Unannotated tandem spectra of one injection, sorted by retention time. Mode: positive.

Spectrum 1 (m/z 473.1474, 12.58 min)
303.3327 <28>, 409.1281 <21>, 409.1754 <999>, 409.2381 <33>, 473.1475 <910>

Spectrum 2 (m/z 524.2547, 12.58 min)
57.0707 <110>, 57.9253 <30>, 74.0972 <999>, 78.9063 <42>, 83.0499 <90>,
117.0097 <50>, 165.0316 <100>, 175.0163 <98>, 219.2079 <204>, 232.8414 <35>,
254.7842 <42>, 303.3285 <50>, 331.1310 <366>, 377.0921 <103>, 387.1928 <143>,
395.1019 <180>, 433.1537 <115>, 451.1670 <244>

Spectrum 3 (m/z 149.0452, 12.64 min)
65.0390 <230>, 73.0474 <464>, 75.0269 <352>, 91.0581 <999>, 93.0375 <309>,
121.0288 <829>, 121.0387 <265>, 133.0146 <170>, 140.0067 <160>, 145.8519 <148>,
149.0449 <562>

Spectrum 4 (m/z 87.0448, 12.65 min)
55.0549 <72>, 56.9655 <79>, 59.0498 <179>, 69.0706 <695>, 87.0448 <999>

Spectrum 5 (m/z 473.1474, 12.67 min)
119.8753 <21>, 219.2013 <123>, 303.3431 <25>, 409.1756 <999>, 409.2380 <42>,
473.1472 <934>

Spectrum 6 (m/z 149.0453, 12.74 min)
65.0395 <205>, 73.0475 <437>, 75.0270 <308>, 91.0583 <999>, 93.0375 <368>,
121.0288 <543>, 121.0398 <195>, 149.0453 <485>

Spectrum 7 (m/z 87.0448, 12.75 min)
55.0551 <60>, 56.9656 <104>, 59.0499 <132>, 69.0343 <51>, 69.0706 <677>,
87.0447 <999>

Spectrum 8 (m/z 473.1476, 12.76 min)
79.8912 <21>, 303.3201 <34>, 409.1757 <999>, 409.2377 <43>, 436.9117 <23>,
473.1469 <920>

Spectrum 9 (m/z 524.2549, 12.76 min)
57.0706 <136>, 74.0972 <999>, 83.0500 <59>, 117.0107 <56>, 118.8373 <42>,
153.9237 <29>, 165.0325 <66>, 175.0156 <83>, 227.9821 <41>, 231.0776 <44>,
275.0678 <54>, 313.1203 <46>, 321.0273 <34>, 331.1314 <263>, 373.3625 <34>,
377.0916 <87>, 387.1921 <94>, 395.1005 <164>, 433.1559 <92>, 451.1656 <283>

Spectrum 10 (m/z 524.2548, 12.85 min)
55.9183 <32>, 57.0708 <104>, 74.0972 <999>, 83.0498 <90>, 92.1175 <33>,
165.0314 <83>, 175.0160 <122>, 218.0011 <145>, 218.0279 <180>, 275.0684 <61>,
303.3372 <51>, 331.1298 <324>, 377.0925 <86>, 387.1943 <134>, 395.1042 <186>,
433.1551 <133>, 451.1664 <271>

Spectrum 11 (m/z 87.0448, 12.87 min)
53.0030 <84>, 55.0551 <64>, 56.9656 <127>, 58.0739 <55>, 59.0500 <155>,
65.0512 <45>, 69.0706 <667>, 87.0447 <999>

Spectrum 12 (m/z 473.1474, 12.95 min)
120.0795 <54>, 164.8562 <45>, 303.3356 <93>, 409.1180 <85>, 409.1758 <999>,
473.1462 <933>

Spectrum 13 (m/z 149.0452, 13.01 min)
65.0395 <329>, 73.0477 <691>, 75.0272 <260>, 81.9487 <162>, 83.9551 <181>,
91.0581 <999>, 93.0373 <554>, 95.9268 <170>, 121.0290 <710>, 121.0391 <316>,
149.0452 <610>

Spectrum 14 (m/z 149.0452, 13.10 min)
53.9340 <197>, 65.0393 <224>, 73.0474 <566>, 75.0270 <232>, 86.8977 <206>,
91.0579 <999>, 93.0373 <381>, 121.0287 <925>, 149.0446 <487>

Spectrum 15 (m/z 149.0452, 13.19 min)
56.0118 <206>, 71.0540 <211>, 71.0624 <211>, 73.0474 <420>, 75.0266 <469>,
91.0583 <995>, 93.0372 <498>, 105.0336 <227>, 121.0289 <999>, 121.0381 <272>,
149.0450 <837>

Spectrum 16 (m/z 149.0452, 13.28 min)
73.0476 <525>, 75.0271 <218>, 81.8922 <152>, 85.0716 <164>, 91.0581 <999>,
93.0370 <446>, 109.0600 <171>, 121.0288 <654>, 149.0453 <590>

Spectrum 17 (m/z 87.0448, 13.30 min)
55.0550 <73>, 56.9656 <114>, 59.0499 <163>, 66.0624 <45>, 69.0706 <699>,
87.0447 <999>

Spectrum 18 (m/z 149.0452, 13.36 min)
50.9834 <112>, 52.0503 <142>, 73.0474 <418>, 75.0271 <187>, 91.0582 <999>,
93.0372 <421>, 121.0288 <557>, 149.0453 <464>

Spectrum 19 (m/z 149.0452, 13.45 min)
65.0395 <218>, 73.0476 <386>, 75.0267 <172>, 91.0584 <999>, 93.0369 <507>,
121.0289 <443>, 121.0398 <160>, 149.0450 <496>

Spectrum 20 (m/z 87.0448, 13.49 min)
53.0029 <47>, 55.0550 <64>, 56.9655 <113>, 59.0499 <128>, 69.0344 <41>,
69.0706 <664>, 87.0447 <999>

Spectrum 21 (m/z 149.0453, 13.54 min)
65.0393 <307>, 73.0475 <352>, 75.0271 <288>, 91.0581 <642>, 93.0373 <366>,
93.0709 <157>, 121.0290 <999>, 121.0385 <187>, 149.0452 <358>

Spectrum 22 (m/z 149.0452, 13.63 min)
65.0391 <154>, 73.0475 <548>, 75.0270 <211>, 84.8990 <142>, 91.0582 <768>,
93.0371 <295>, 121.0289 <999>, 121.0384 <227>, 149.0451 <357>

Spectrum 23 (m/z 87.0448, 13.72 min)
53.0028 <37>, 55.0551 <59>, 56.9656 <103>, 58.0740 <47>, 59.0500 <133>,
63.8916 <35>, 68.0375 <35>, 69.0707 <606>, 72.0285 <35>, 87.0449 <999>

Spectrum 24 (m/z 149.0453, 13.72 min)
65.0394 <320>, 73.0477 <449>, 75.0270 <348>, 91.0583 <999>, 93.0371 <380>,
93.0704 <237>, 121.0289 <844>, 149.0455 <532>

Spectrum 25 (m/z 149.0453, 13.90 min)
62.9388 <201>, 73.0474 <360>, 75.0270 <296>, 91.0582 <999>, 93.0375 <404>,
104.1117 <156>, 121.0290 <613>, 133.0136 <195>, 149.0450 <401>

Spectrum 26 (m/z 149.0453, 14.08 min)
73.0474 <619>, 75.0269 <235>, 91.0578 <999>, 93.0368 <475>, 121.0290 <870>,
121.0384 <213>, 149.0448 <565>

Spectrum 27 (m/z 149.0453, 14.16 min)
73.0475 <369>, 75.0267 <441>, 91.0583 <999>, 93.0374 <506>, 121.0286 <742>,
121.0384 <233>, 149.0452 <632>

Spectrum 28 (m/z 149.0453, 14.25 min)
65.0395 <312>, 73.0476 <527>, 75.0268 <270>, 91.0582 <999>, 93.0374 <348>,
121.0288 <600>, 149.0453 <451>

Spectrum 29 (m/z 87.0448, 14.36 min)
53.0028 <51>, 55.0551 <110>, 56.9655 <69>, 59.0499 <133>, 69.0707 <800>,
87.0448 <999>

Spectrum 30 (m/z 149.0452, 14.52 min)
52.9499 <187>, 65.0393 <324>, 73.0474 <472>, 75.0268 <302>, 91.0581 <999>,
93.0371 <366>, 121.0290 <963>, 149.0450 <477>

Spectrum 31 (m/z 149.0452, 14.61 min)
73.0477 <381>, 75.0267 <169>, 76.0622 <158>, 83.9018 <180>, 91.0581 <999>,
93.0370 <371>, 99.0616 <156>, 121.0289 <571>, 121.0385 <184>, 146.1378 <208>,
149.0451 <445>

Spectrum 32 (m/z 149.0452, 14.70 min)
73.0475 <517>, 75.0270 <405>, 91.0582 <999>, 93.0370 <716>, 93.0704 <302>,
121.0289 <744>, 121.0386 <252>, 123.8746 <235>, 149.0447 <702>

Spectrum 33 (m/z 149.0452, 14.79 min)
73.0475 <345>, 75.0268 <238>, 91.0581 <999>, 93.0375 <423>, 121.0291 <725>,
121.0386 <226>, 149.0450 <347>

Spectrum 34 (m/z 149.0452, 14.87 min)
50.0080 <140>, 60.9607 <133>, 65.0393 <181>, 73.0475 <495>, 75.0270 <299>,
91.0580 <999>, 93.0372 <637>, 121.0285 <429>, 121.0664 <154>, 131.0161 <157>,
149.0455 <585>

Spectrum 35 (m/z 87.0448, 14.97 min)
55.0551 <60>, 56.9656 <104>, 59.0499 <111>, 69.0707 <741>, 87.0447 <999>

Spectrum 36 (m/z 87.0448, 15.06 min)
53.0030 <55>, 55.0550 <97>, 56.9656 <93>, 59.0499 <126>, 69.0706 <691>,
87.0448 <999>

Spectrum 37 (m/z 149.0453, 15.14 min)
73.0477 <449>, 75.0269 <409>, 91.0582 <999>, 93.0373 <445>, 121.0293 <781>,
121.0382 <205>, 149.0455 <563>

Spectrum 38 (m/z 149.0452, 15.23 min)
73.0477 <374>, 75.0269 <312>, 91.0581 <999>, 93.0375 <467>, 121.0290 <647>,
125.8669 <195>, 149.0450 <400>

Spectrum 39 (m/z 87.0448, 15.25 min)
55.0550 <78>, 56.9655 <46>, 59.0500 <147>, 69.0707 <612>, 87.0448 <999>

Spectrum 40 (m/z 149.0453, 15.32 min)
54.0595 <129>, 60.9800 <187>, 73.0477 <231>, 75.0270 <318>, 91.0581 <999>,
93.0372 <390>, 121.0287 <587>, 121.0392 <259>, 149.0450 <538>

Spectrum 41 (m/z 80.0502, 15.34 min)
53.0030 <692>, 53.9983 <130>, 59.9309 <195>, 73.8879 <59>, 76.9335 <214>,
80.0502 <999>

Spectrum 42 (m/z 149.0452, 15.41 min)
73.0474 <465>, 91.0581 <999>, 93.0371 <695>, 121.0284 <557>, 149.0449 <438>

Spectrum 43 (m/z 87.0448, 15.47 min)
55.0551 <88>, 56.9656 <209>, 59.0499 <131>, 69.0706 <706>, 87.0448 <999>

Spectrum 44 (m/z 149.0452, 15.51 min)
65.0396 <264>, 73.0473 <418>, 73.0517 <161>, 75.0268 <347>, 89.8624 <178>,
91.0580 <999>, 93.0370 <396>, 121.0287 <470>, 149.0455 <340>

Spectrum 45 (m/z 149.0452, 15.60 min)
73.0474 <525>, 89.9355 <227>, 91.0583 <999>, 93.0372 <389>, 107.9062 <181>,
121.0291 <462>, 121.1537 <189>, 149.0452 <556>

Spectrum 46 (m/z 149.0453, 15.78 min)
73.0473 <607>, 75.0267 <226>, 91.0582 <999>, 93.0373 <466>, 107.9063 <354>,
121.0287 <918>, 143.9277 <212>, 149.0452 <849>

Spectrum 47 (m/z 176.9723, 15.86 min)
50.9751 <53>, 56.9656 <428>, 59.0499 <98>, 74.9759 <59>, 110.0704 <53>,
128.9507 <92>, 131.0021 <282>, 143.9130 <58>, 146.9622 <70>, 149.0126 <999>,
167.0235 <453>, 172.0281 <79>

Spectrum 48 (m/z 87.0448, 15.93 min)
53.0030 <49>, 55.0550 <45>, 56.9656 <394>, 59.0500 <74>, 69.0707 <742>,
70.0661 <41>, 84.0156 <57>, 87.0448 <999>

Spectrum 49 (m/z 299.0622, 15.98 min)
54.8941 <45>, 70.9182 <51>, 101.0698 <53>, 187.1545 <62>, 207.0125 <42>,
223.1730 <53>, 223.1945 <81>, 227.8315 <49>, 268.9969 <104>, 275.7112 <50>,
281.0533 <50>, 283.0305 <190>, 285.0285 <312>, 299.0622 <999>

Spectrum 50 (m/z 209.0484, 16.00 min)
52.4160 <287>, 62.8287 <274>, 69.6813 <254>, 95.1818 <305>, 129.3376 <290>,
209.0484 <999>

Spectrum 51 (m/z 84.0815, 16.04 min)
53.0030 <272>, 55.0551 <165>, 55.0580 <109>, 56.0503 <999>, 57.0535 <521>,
84.0812 <549>

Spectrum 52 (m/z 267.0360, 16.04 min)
73.0475 <814>, 91.0581 <999>, 106.1453 <218>, 205.1472 <200>, 229.0007 <248>,
252.9846 <241>

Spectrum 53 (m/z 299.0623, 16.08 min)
84.9348 <116>, 89.9202 <158>, 91.0582 <257>, 112.0330 <125>, 120.0903 <116>,
222.9283 <113>, 223.0851 <270>, 227.8736 <118>, 268.9978 <187>, 283.0284 <246>,
285.0301 <568>, 299.0631 <999>

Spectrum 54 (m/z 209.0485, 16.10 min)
56.9375 <184>, 125.0825 <999>, 155.9315 <199>, 209.0477 <395>

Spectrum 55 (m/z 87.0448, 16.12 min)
53.0030 <55>, 53.0394 <37>, 55.0550 <236>, 58.0659 <29>, 59.0500 <205>,
59.0611 <58>, 67.0550 <24>, 69.0706 <999>, 70.0659 <792>, 87.0447 <787>

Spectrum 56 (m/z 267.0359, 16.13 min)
73.0474 <419>, 91.0583 <999>, 98.1169 <99>, 133.8823 <107>, 195.8045 <94>,
227.9335 <155>, 229.0012 <219>, 247.0119 <123>, 252.9839 <175>, 265.0223 <139>

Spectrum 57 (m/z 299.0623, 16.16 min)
73.0475 <227>, 91.0580 <291>, 188.0793 <146>, 227.1688 <139>, 268.9967 <390>,
285.0283 <676>, 299.0628 <999>

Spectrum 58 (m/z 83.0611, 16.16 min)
55.0551 <110>, 56.0503 <999>, 83.0611 <758>

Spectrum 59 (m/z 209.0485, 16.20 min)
125.0825 <999>, 138.9057 <147>, 209.0482 <367>

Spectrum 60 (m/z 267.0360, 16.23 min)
71.0869 <107>, 73.0476 <623>, 91.0580 <999>, 142.1060 <111>, 227.0234 <178>,
227.9364 <137>, 229.0022 <241>, 252.9841 <337>, 265.0187 <149>, 267.0329 <218>

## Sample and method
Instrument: Q Exactive HF
Preparation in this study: Cell pellets from exponentially growing cultures extracted with 20% or 80% MeOH; CutA protein flow-injected with extract; Q Exactive HF.
Medium: BG11
Treatment: CutA protein flow injection
Run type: medium control
Extract: 80% methanol
Project: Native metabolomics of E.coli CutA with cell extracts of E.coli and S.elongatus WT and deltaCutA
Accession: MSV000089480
